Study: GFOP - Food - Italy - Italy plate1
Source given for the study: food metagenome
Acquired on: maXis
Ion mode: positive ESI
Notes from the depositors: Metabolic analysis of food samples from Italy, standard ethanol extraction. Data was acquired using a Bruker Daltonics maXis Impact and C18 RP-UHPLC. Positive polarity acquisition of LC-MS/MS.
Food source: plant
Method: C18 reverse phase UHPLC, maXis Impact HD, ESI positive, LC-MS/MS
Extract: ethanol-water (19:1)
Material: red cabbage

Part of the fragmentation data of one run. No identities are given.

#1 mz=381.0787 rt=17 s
(381.080 44)
(204.054 30)
(203.051 1000)
(200.043 293)
(191.036 175)
(189.004 29)
(182.034 32)
(174.039 54)
(170.032 33)
(164.030 38)
(155.026 66)
(147.074 64)
(130.046 50)
(127.037 36)

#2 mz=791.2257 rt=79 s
(449.113 28)
(329.064 71)
(307.075 27)
(306.068 193)
(305.064 1000)
(287.054 114)
(203.036 31)
(179.033 59)
(138.026 49)
(137.022 500)

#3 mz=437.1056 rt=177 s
(372.071 128)
(371.069 1000)
(354.059 105)
(353.059 166)
(335.049 343)
(317.030 100)
(298.068 110)
(280.093 108)
(279.088 672)
(204.043 441)
(186.031 100)
(156.010 363)
(124.084 175)
(108.042 119)

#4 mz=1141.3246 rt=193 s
(1141.331 65)
(980.276 36)
(979.274 46)
(450.114 106)
(449.108 375)
(289.056 35)
(288.057 206)
(287.053 1000)

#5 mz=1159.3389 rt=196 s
(532.175 112)
(531.173 359)
(370.114 37)
(369.116 249)
(352.110 28)
(351.106 89)
(306.064 49)
(305.064 189)
(288.063 36)
(287.053 117)
(225.075 42)
(208.067 92)
(207.064 1000)
(175.038 28)

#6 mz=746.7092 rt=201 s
(584.168 33)
(449.105 53)
(309.089 42)
(308.091 140)
(288.060 113)
(287.055 1000)
(272.055 44)
(260.063 51)
(259.059 272)
(233.058 39)
(207.066 177)
(179.048 160)
(162.019 60)

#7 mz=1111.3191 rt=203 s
(1111.315 282)
(951.263 45)
(950.264 94)
(949.263 212)
(450.109 73)
(449.109 267)
(289.060 24)
(288.058 153)
(287.054 1000)

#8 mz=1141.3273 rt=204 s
(1141.326 214)
(981.274 23)
(980.276 103)
(979.272 211)
(450.111 63)
(449.109 262)
(289.061 27)
(288.058 183)
(287.054 1000)

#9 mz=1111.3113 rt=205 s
(1111.317 265)
(951.270 52)
(950.264 91)
(949.260 242)
(451.119 24)
(450.115 52)
(449.109 360)
(289.062 39)
(288.056 210)
(287.054 1000)

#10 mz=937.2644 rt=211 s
(773.200 67)
(595.144 75)
(449.107 135)
(347.075 81)
(329.063 73)
(309.098 177)
(306.066 145)
(305.066 690)
(291.086 94)
(288.056 78)
(287.053 612)
(148.045 120)
(147.043 1000)
(137.021 264)

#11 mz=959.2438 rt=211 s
(959.246 1000)
(798.202 67)
(797.189 113)
(493.131 245)
(490.108 75)
(489.103 384)
(328.053 47)
(309.036 84)
(147.041 230)

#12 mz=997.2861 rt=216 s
(817.222 48)
(655.167 53)
(449.107 43)
(369.117 108)
(351.105 47)
(347.075 52)
(329.065 48)
(306.069 46)
(305.065 392)
(287.054 210)
(208.067 105)
(207.064 1000)
(175.038 60)
(137.021 108)

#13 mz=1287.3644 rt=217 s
(1287.366 151)
(1127.315 28)
(1126.314 72)
(1125.312 139)
(450.111 59)
(449.108 272)
(288.058 154)
(287.054 1000)

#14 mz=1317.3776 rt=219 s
(1317.376 185)
(1157.331 29)
(1156.327 79)
(1155.322 137)
(450.111 63)
(449.108 273)
(289.059 20)
(288.057 156)
(287.054 1000)

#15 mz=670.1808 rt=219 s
(622.028 70)
(589.654 39)
(589.159 86)
(288.058 184)
(287.053 1000)
(207.065 66)

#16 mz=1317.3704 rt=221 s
(1317.379 171)
(1157.322 24)
(1156.319 83)
(1155.325 122)
(450.111 57)
(449.106 271)
(289.055 30)
(288.058 172)
(287.053 1000)

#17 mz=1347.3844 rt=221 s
(1347.384 160)
(1187.336 47)
(1186.340 90)
(1185.333 121)
(1023.282 23)
(450.110 74)
(449.107 274)
(288.057 135)
(287.054 1000)
(207.066 23)

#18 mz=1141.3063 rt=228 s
(1141.305 76)
(981.258 20)
(980.254 52)
(979.253 113)
(450.111 42)
(449.108 172)
(289.058 26)
(288.057 157)
(287.054 1000)

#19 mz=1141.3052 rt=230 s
(1141.304 75)
(980.258 36)
(979.255 125)
(450.111 56)
(449.108 154)
(288.057 152)
(287.054 1000)

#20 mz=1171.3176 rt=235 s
(1171.318 93)
(1011.268 21)
(1010.271 62)
(1009.262 139)
(450.111 44)
(449.107 202)
(289.060 22)
(288.057 161)
(287.054 1000)

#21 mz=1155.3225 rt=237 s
(1155.322 109)
(995.274 25)
(994.271 75)
(993.269 148)
(450.111 50)
(449.107 223)
(289.060 21)
(288.057 156)
(287.054 1000)

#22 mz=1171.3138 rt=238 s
(1171.310 72)
(1011.267 29)
(1010.276 72)
(1009.257 92)
(450.111 31)
(449.107 235)
(289.060 39)
(288.056 180)
(287.053 1000)
(286.042 21)
(207.065 21)

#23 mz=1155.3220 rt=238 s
(1155.322 88)
(995.274 21)
(994.271 68)
(993.269 127)
(450.110 44)
(449.108 207)
(289.059 21)
(288.057 162)
(287.054 1000)

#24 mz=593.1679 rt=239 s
(449.105 22)
(289.059 34)
(288.057 179)
(287.054 1000)
(208.067 66)
(207.063 527)
(175.037 199)
(147.042 51)
(119.047 28)

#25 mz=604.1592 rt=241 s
(288.056 177)
(287.053 1000)
(207.063 326)
(175.035 81)
(137.019 46)

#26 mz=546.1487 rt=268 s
(443.088 95)
(426.082 43)
(425.079 226)
(407.061 82)
(373.079 86)
(355.071 49)
(341.051 47)
(317.052 129)
(299.042 85)
(208.069 125)
(207.063 1000)
(175.037 374)
(147.043 80)
(119.046 52)

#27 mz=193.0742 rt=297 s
(184.092 264)
(135.041 516)
(123.079 1000)
(107.050 416)
(96.066 516)
(95.060 845)

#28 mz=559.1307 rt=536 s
(559.130 1000)
(357.069 92)
(355.073 51)
(302.060 68)
(301.062 101)
(299.061 107)
(287.008 47)
(286.003 45)
(285.007 64)
(227.041 63)
(226.046 60)
(225.060 79)
(224.065 72)
(223.064 68)

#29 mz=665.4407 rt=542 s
(665.439 1000)
(542.389 49)
(541.390 116)
(539.372 66)
(381.300 128)
(373.229 59)
(371.221 98)
(318.212 48)
(315.193 254)
(311.292 61)

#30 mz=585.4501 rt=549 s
(585.451 1000)
(335.258 302)
(309.240 194)
(307.224 478)
(215.177 191)
(173.131 180)
(159.115 181)
(148.118 175)
(147.114 268)
(135.112 178)
(133.100 170)
(119.084 164)
(107.085 193)
(95.085 175)
